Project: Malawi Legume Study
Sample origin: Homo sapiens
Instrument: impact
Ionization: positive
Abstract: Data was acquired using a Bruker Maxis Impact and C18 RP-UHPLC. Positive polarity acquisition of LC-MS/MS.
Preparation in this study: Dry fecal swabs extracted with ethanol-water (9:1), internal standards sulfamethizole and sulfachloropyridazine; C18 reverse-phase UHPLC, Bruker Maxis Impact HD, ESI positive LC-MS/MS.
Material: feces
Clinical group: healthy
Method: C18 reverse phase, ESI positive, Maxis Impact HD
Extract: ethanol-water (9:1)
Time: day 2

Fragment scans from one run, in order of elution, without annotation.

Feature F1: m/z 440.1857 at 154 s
110.0217|21
149.0585|47
171.1542|21
205.1337|95
206.1180|1000
207.1192|73
220.1324|74
223.1439|21
260.1627|24
276.2053|181
277.1915|199
278.2033|22
293.9616|20
294.2129|106
357.1760|23
387.1854|25
424.2576|20
425.2438|83
440.1844|151

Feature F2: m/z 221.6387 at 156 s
107.0494|1000
108.0527|59
121.0646|91
149.0557|20
206.1167|341
207.1242|40

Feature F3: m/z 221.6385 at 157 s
107.0498|1000
108.0531|85
109.0649|20
121.0638|52
149.0563|26
196.1781|22
206.0649|21
206.1176|418
207.1211|66
207.1479|31
210.0456|23
220.0936|25

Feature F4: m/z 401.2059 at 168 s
86.0981|82
89.1054|62
116.0709|96
123.0428|200
143.1155|71
158.9257|65
165.0435|60
167.0776|65
201.0466|71
205.1322|60
207.1071|56
207.9345|65
209.0258|67
212.0043|62
216.9987|58
220.1280|214
221.1395|58
236.1219|131
237.1202|65
237.1477|189
237.1722|154
239.0639|71
253.1535|452
254.1587|58
297.1520|65
299.1697|69
300.0829|78
366.0699|80
368.2211|53
372.9282|60
378.0049|58
387.1744|67
399.2023|60
399.3112|98
399.6516|65
401.2041|1000

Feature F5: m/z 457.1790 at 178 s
83.0447|91
84.0830|72
127.0405|78
132.1048|131
155.0807|78
164.0746|80
165.0721|70
167.0710|75
173.1265|64
185.0924|86
198.0190|86
200.0759|134
221.0344|110
228.0767|136
229.0763|70
238.0082|99
270.0908|94
271.0061|70
272.0763|118
302.1262|70
305.1437|67
307.0946|96
310.1172|99
331.9412|96
332.0989|1000
333.0872|96
336.1107|118
371.1466|72
375.9183|75
415.1276|67
415.3556|102
422.2600|67
436.7035|86
437.1474|72
455.2449|142
457.1824|107

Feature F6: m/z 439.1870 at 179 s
84.0441|113
87.0979|113
109.0677|104
136.0754|123
137.0594|207
158.0781|91
169.1053|91
179.0918|97
191.0754|94
201.0566|181
205.1630|94
215.1334|155
229.1638|104
245.0627|100
247.0696|97
256.0583|126
263.0700|110
265.0013|94
265.0859|97
280.0584|91
287.1196|142
288.1225|155
296.1049|129
307.1329|152
308.0680|100
308.1473|97
323.1013|304
343.4053|117
388.7039|133
403.9153|126
413.1193|149
420.0858|113
422.1678|294
424.1879|136
437.2448|233
439.1851|1000

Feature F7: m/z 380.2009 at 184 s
120.0790|84
124.0770|138
129.1019|80
130.0650|77
141.1057|77
147.0751|77
160.1319|68
165.0474|77
168.0893|84
180.1008|1000
182.0509|84
182.1066|199
184.0260|64
213.1144|64
219.1474|106
240.0504|96
254.1534|87
256.8976|80
259.0531|93
266.1009|68
268.0993|71
276.1177|84
289.0099|106
290.9727|84
300.1208|119
302.1314|71
303.1682|543
305.1656|68
314.0779|77
327.1578|71
327.9942|68
339.2195|68
363.2038|106
366.1864|74
370.3547|119
378.2033|80

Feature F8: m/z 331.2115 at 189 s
85.1009|24
106.0443|52
121.0995|23
123.0439|27
129.0770|43
131.0709|22
132.0999|30
138.0952|22
146.0482|23
149.0410|31
149.0623|208
160.1325|29
166.0885|38
169.1003|29
170.1017|22
177.0839|32
186.0858|22
195.1122|25
233.1128|23
240.9418|33
248.0101|37
255.2036|23
264.9692|24
267.0257|23
269.0807|24
274.1074|24
283.1979|26
284.9420|26
288.9712|30
295.1725|23
302.1682|30
305.0133|36
305.0556|30
329.1413|68
329.1897|133
331.2087|1000

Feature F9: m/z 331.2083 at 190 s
129.1055|14
138.0907|15
140.0645|20
143.0837|19
143.1252|19
149.0584|75
150.0602|21
151.0968|16
158.9953|19
173.1253|16
174.1335|16
181.1050|16
185.1198|26
199.1158|17
203.1359|26
232.0441|20
237.0659|16
238.8451|14
245.0408|14
252.1733|16
258.0699|22
264.9987|19
271.1582|26
272.0524|16
272.1523|18
274.1485|14
283.0068|14
289.1190|29
292.1987|14
293.2060|17
297.2260|16
315.0735|19
316.1720|17
329.0566|19
329.1905|168
331.2095|1000

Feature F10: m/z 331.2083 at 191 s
109.1006|25
122.0262|21
141.0705|22
141.1031|22
145.8993|19
149.0578|138
155.0576|26
169.0550|18
178.0583|17
180.9590|23
182.9550|23
183.1166|25
185.0321|18
192.0948|21
208.9999|29
210.1040|20
217.0678|28
218.0143|39
222.1628|24
228.9870|24
234.0616|23
245.8869|21
247.0845|26
249.0436|20
254.0217|15
254.0773|27
267.9246|18
276.1088|31
291.1109|20
294.2144|24
297.1246|18
312.1049|16
312.1824|19
326.0390|35
329.1883|87
331.2092|1000

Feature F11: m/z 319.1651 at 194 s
83.0844|45
86.0951|40
117.9979|59
120.0801|51
124.0745|58
125.0815|42
134.0594|127
138.0905|37
148.0741|341
161.0679|45
166.0867|957
167.0910|169
176.0760|135
187.0657|39
194.0814|1000
194.1177|76
196.0961|92
217.0429|40
231.1661|40
243.0925|40
259.1414|151
260.2080|59
265.1760|39
269.1321|53
273.0669|48
273.1575|265
289.1510|42
291.1368|48
291.1749|209
292.1692|140
301.1554|511
302.1694|72
307.0796|40
311.1736|53
315.1382|43
319.1628|500

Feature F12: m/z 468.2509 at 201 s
86.0941|127
140.1186|57
156.0742|55
164.0701|53
172.0226|58
178.0979|51
182.9913|51
184.0762|67
188.0696|60
191.0581|51
197.1047|64
211.1267|145
212.1279|69
227.0839|51
233.1804|55
251.0939|58
269.1316|134
270.1354|60
271.1371|85
285.1572|357
286.1595|99
304.1180|58
317.1261|57
331.1428|53
343.1599|87
344.1722|748
345.1360|62
345.1743|237
377.1651|49
407.1050|62
420.1560|55
426.9931|81
465.1993|140
465.2492|53
466.1948|72
468.2457|1000
